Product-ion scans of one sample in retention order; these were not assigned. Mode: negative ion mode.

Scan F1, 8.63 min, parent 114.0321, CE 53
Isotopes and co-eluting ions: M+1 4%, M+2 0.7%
59.0249 110
71.0251 232
97.0052 10
114.0322 999

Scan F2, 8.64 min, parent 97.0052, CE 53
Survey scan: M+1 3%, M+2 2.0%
96.9613 17
97.0052 999

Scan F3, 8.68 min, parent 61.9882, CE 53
61.9882 999

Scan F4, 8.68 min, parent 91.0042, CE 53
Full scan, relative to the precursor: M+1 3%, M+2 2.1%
56.8993 985
59.6559 984
63.8755 962
76.3768 999

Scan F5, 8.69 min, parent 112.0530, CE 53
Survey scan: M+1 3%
55.4999 18
112.0530 999

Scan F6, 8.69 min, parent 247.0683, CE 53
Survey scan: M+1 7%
61.3531 670
69.8031 999
111.2062 901
139.1060 808
162.2391 773
190.9203 871
197.3682 880
199.4010 875

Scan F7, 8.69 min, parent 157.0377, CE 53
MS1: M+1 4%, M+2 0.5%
59.0250 523
91.9760 955
99.0094 999
144.1811 786

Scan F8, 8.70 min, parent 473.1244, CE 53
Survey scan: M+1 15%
78.0589 331
97.0051 999
114.0325 420
145.0436 426
208.1651 407
310.7634 465
336.2376 413

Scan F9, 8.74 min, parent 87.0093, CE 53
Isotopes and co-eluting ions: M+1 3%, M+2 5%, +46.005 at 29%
53.7291 113
54.3352 142
80.3087 156
87.0093 999

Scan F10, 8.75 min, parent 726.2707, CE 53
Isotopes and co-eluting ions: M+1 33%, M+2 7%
66.8907 703
78.9111 999
89.9667 825
123.9597 919
165.8642 817
220.2461 872
220.9586 834
557.3160 856

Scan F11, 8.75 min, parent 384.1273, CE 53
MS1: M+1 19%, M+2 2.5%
50.8323 480
63.9660 542
65.7897 459
71.2392 463
77.5674 446
91.9747 999
151.4426 574
365.4344 577

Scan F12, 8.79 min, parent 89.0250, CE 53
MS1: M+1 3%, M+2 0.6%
71.0139 29
87.0093 17
89.0251 999

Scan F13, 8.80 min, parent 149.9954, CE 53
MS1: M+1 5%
50.0345 551
84.0818 782
123.8456 809
149.9951 999

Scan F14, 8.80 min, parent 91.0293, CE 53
51.2355 129
52.6449 152
54.3459 149
61.0059 149
61.9430 167
91.0290 999

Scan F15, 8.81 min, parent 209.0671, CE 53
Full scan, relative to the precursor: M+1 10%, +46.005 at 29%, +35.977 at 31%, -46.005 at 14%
61.1939 744
67.1529 790
72.3289 999
88.8257 794
98.9826 905
112.9920 851

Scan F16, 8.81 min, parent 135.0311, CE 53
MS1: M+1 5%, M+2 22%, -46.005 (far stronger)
59.0138 200
75.0089 999
89.0251 284
135.0316 468

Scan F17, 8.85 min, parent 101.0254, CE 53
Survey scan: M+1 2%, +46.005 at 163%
55.0187 844
85.9204 706
91.9734 999
92.3589 849
96.3903 769

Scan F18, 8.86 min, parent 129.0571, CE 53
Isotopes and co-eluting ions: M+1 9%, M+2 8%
66.5587 846
72.6849 823
83.3913 845
84.9441 959
91.4835 804
95.3435 951
100.9742 999

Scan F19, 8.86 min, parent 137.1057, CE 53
91.9732 194
93.0355 781
95.8910 164
137.1057 999

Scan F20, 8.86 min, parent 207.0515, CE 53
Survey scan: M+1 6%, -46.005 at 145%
65.0018 432
73.0294 490
87.0096 999
183.1894 467

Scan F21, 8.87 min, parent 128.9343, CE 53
84.9437 999

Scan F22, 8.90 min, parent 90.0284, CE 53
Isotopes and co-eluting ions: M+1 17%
76.1038 24
76.2182 27
88.0124 26
90.0285 999

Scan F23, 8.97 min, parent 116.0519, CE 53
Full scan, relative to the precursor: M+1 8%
72.0600 17
91.9728 35
91.9782 19
97.8917 22
116.0521 999

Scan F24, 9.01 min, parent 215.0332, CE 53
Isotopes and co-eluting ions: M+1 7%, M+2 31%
53.4711 255
56.1675 243
91.9747 999
125.4500 310

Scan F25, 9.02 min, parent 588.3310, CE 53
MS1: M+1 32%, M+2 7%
59.0136 75
78.9593 738
91.9752 82
303.2314 59
304.2353 84
528.3080 74
529.3132 999
529.3931 47

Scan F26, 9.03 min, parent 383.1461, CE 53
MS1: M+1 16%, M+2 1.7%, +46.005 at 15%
56.1903 424
57.4400 378
59.0137 786
63.1416 352
63.5186 436
70.4935 374
81.4769 398
82.5686 427
90.2975 429
107.7114 497
116.0518 831
203.0831 999
292.6299 486

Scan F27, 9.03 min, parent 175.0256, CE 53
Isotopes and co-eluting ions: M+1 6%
51.2141 156
57.5898 162
80.1029 179
87.0096 999
114.6920 171
117.1691 222
124.6319 178
129.7697 189
139.9059 176

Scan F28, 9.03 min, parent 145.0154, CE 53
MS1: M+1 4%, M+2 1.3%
64.4964 877
80.4580 999
109.3696 959
111.7583 899

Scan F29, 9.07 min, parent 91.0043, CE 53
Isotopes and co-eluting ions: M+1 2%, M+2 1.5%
50.3302 999
52.5892 784

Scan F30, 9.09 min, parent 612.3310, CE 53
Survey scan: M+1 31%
78.9593 999
91.9764 90
152.9965 44
168.0446 63
307.9063 41
420.3363 44
554.3240 671

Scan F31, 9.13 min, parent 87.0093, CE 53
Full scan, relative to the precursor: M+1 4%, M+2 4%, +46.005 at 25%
51.2128 181
67.1748 199
87.0095 999

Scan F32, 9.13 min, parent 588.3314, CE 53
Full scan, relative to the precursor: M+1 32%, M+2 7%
78.9594 999
80.9637 42
91.9750 69
224.0699 44
305.2474 115
530.3193 474

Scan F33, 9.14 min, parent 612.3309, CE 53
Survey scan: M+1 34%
78.9593 999
89.0250 516
91.9716 190
91.9775 187
93.8648 107
125.8828 94
292.8372 130
333.2570 128
523.6445 116
553.3143 469

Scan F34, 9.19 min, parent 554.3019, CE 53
78.9594 999
168.0439 43
224.0692 64
269.2487 554
279.2328 343
494.3256 350
504.3102 318
554.2972 106

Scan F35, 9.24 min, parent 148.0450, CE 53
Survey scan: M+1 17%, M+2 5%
54.6658 674
57.6857 597
66.7757 703
79.6259 634
148.0456 999

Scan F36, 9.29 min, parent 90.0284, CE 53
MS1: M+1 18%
51.7700 24
52.0793 22
57.1231 27
60.1801 27
68.5830 25
88.0130 44
90.0285 999

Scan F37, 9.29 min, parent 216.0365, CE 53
63.3750 913
68.4835 806
80.2612 813
93.4424 999
93.5923 733
108.3225 906

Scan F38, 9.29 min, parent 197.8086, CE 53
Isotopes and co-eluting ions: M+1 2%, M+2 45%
160.8433 415
162.8403 999
197.8088 481

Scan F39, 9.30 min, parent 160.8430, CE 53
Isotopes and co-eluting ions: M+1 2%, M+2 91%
52.1122 13
61.0955 12
61.7802 13
64.3307 18
68.8668 14
73.2283 14
115.3956 14
160.8433 999

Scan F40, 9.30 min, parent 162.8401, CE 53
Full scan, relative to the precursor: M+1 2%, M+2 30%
69.9400 14
152.0169 16
154.8341 18
162.8402 999

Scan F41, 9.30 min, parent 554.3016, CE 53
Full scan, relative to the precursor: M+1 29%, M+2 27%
78.9593 999
108.8833 40
224.0703 44
279.2322 181
280.2369 403
505.3128 496

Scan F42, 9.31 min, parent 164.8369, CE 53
58.8517 50
59.2377 47
65.4883 47
82.3930 49
91.3798 48
91.9752 63
164.8372 999

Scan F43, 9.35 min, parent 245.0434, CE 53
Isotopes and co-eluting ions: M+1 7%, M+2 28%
59.0137 999
65.7408 248
70.4237 232
70.6716 233
78.7223 254
101.0258 358

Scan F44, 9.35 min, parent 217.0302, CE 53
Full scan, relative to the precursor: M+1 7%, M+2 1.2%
58.6187 819
59.1444 754
60.0436 696
62.5996 712
62.8683 837
204.4523 999

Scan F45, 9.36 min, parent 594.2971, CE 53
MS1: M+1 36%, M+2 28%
59.0136 64
78.9594 999
91.9766 74
168.0448 46
544.3051 378
594.2966 392

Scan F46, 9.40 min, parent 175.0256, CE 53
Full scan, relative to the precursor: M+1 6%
69.0347 236
87.0093 999
91.9735 279
116.0907 244

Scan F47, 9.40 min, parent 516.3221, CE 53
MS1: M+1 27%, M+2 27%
78.9594 999
168.0442 61
377.2473 53
466.3339 133
516.3261 125

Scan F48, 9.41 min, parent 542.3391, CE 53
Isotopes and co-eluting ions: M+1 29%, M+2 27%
78.9594 999
168.0441 62
403.2623 48
492.3464 121
542.3381 139

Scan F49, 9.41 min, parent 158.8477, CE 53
51.9495 77
62.1400 83
62.6101 87
72.5276 91
86.3034 100
91.9756 176
128.6933 104
158.8477 999

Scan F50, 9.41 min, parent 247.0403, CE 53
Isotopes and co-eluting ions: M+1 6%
58.0181 387
59.0136 999
69.9183 397
71.0142 417
91.9713 454
91.9762 729
108.0030 358
109.9460 354

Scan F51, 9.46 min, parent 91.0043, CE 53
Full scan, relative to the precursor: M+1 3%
74.6111 999
81.3104 907

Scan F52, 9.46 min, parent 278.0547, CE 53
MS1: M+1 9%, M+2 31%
54.6087 827
62.7285 999

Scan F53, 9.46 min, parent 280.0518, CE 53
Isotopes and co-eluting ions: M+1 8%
54.1250 823
60.6161 953
67.3136 999
87.4807 961
91.2838 864
113.5763 857
116.6423 899

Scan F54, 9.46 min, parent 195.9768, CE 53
70.9463 90
72.9433 94
160.8432 999

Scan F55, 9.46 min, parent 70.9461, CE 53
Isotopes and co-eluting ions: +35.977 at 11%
54.1843 859
58.4418 999

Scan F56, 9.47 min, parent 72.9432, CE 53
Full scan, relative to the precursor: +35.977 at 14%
53.0205 946
59.4617 949
60.3488 990
66.9665 999

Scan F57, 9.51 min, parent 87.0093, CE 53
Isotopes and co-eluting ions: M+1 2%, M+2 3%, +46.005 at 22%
52.1311 150
65.6901 165
71.8699 162
87.0094 999

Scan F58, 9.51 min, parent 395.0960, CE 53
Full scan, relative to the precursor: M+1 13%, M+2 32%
104.0774 56
162.1165 65
182.8301 55
215.0337 999
367.2875 58

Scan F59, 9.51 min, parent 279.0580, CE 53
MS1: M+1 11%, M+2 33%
57.2589 759
71.7337 867
105.9594 999
123.6898 866
151.5400 890
199.3324 936
233.5271 895
243.8457 850

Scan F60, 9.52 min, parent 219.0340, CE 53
98.1204 327
119.1247 302
157.0782 999
196.9698 356

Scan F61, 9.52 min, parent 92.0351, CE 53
52.0365 87
60.2201 89
69.0806 101
72.5910 97
92.0353 999

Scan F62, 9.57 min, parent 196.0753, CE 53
59.0137 109
70.9463 41
146.0834 116
160.8433 999

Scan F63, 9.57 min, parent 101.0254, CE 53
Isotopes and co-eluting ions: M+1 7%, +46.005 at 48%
55.0187 999
56.0432 197
73.0297 333
101.0259 434

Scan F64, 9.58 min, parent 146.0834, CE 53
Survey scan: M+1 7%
59.0137 999
59.0813 50
96.8869 63
135.8522 63
146.0832 219

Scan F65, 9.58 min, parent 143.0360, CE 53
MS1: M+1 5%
71.0141 999
73.2560 502
81.3390 459
85.0301 602
110.5754 451

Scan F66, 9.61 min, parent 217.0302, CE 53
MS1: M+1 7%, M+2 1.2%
58.9361 162
90.0927 179
152.1462 200
212.1645 207
217.0302 999

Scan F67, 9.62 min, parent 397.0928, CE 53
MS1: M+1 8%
64.6501 83
65.5237 82
74.2185 73
86.5470 67
93.6430 78
109.5496 73
109.6961 72
110.8262 73
217.0300 999
243.4331 86
283.4917 100

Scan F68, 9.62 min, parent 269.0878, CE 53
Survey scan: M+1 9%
53.8934 637
89.0250 999
91.9741 878
93.0648 789
135.0070 874
155.8088 924
183.0524 835

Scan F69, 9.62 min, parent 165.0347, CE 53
79.9577 999
80.9656 109
106.9820 138
165.0349 911

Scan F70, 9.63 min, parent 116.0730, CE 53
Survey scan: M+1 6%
50.7514 41
94.7309 52
99.4702 53
116.0729 999

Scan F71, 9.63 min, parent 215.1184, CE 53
50.2012 593
59.0137 999
66.2415 663
73.2835 624
102.9280 664
180.4805 669
183.7216 727

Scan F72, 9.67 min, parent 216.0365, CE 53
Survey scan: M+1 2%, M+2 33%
74.1285 274
75.1010 268
139.8821 377
216.0364 999

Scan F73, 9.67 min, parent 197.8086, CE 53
160.8430 266
162.8402 999
197.8089 422

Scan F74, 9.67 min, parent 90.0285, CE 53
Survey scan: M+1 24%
68.7402 38
72.0174 75
74.0204 41
83.8540 37
87.7479 37
90.0284 999

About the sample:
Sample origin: Rattus norvegicus
Instrument: Thermo Q Exactive Orbitrap
Material: serum
Dose: 15 mg/kg/day
Time: 3 weeks treatment
Treatment: fluoxetine
Health: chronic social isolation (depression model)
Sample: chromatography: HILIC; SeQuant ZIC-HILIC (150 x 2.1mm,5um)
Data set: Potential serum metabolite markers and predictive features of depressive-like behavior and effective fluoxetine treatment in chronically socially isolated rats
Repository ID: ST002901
